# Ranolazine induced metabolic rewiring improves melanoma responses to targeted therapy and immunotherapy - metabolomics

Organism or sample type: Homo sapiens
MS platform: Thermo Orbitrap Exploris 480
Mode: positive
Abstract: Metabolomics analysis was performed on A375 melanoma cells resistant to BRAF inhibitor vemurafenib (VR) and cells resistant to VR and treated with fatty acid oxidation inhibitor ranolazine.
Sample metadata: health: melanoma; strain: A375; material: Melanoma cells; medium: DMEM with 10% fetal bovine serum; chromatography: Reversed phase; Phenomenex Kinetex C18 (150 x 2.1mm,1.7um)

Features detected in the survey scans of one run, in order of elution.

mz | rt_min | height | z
195.099 | 0.63 | 2.1e5 | -
623.879 | 0.63 | 2.0e5 | -
89.428 | 0.63 | 1.9e5 | -
270.978 | 0.63 | 1.8e5 | -
699.854 | 0.63 | 1.5e5 | -
406.950 | 0.63 | 1.4e5 | -
167.079 | 0.63 | 1.2e5 | -
129.139 | 0.63 | 1.2e5 | -
209.078 | 0.63 | 1.2e5 | -
467.102 | 0.63 | 1.2e5 | -
229.141 | 0.63 | 1.2e5 | -
200.081 | 0.63 | 1.0e5 | -
336.016 | 0.63 | 8.1e4 | -
309.125 | 0.63 | 8.0e4 | -
193.083 | 0.63 | 6.9e4 | -
854.812 | 0.63 | 7.5e5 | -
948.807 | 0.63 | 7.4e5 | -
85.651 | 0.63 | 6.9e5 | -
941.322 | 0.63 | 6.9e5 | 2
922.800 | 0.63 | 5.5e5 | -
677.358 | 0.63 | 5.3e5 | 2
813.333 | 0.63 | 4.9e5 | 2
181.095 | 0.63 | 4.2e5 | -
208.131 | 0.63 | 3.9e5 | -
166.084 | 0.63 | 3.7e5 | -
383.204 | 0.63 | 3.6e5 | -
643.365 | 0.63 | 3.4e5 | 2
820.819 | 0.63 | 3.3e5 | -
353.266 | 0.63 | 3.3e5 | -
684.844 | 0.63 | 3.3e5 | -
304.261 | 0.63 | 3.2e5 | -
81.874 | 0.63 | 3.0e5 | -
574.876 | 0.63 | 2.8e5 | -
949.308 | 0.63 | 2.3e5 | -
532.895 | 0.63 | 2.3e5 | -
888.806 | 0.63 | 2.1e5 | -
66.765 | 0.63 | 2.0e5 | -
182.115 | 0.63 | 1.8e5 | -
312.911 | 0.63 | 1.6e5 | -
210.110 | 0.63 | 1.5e5 | -
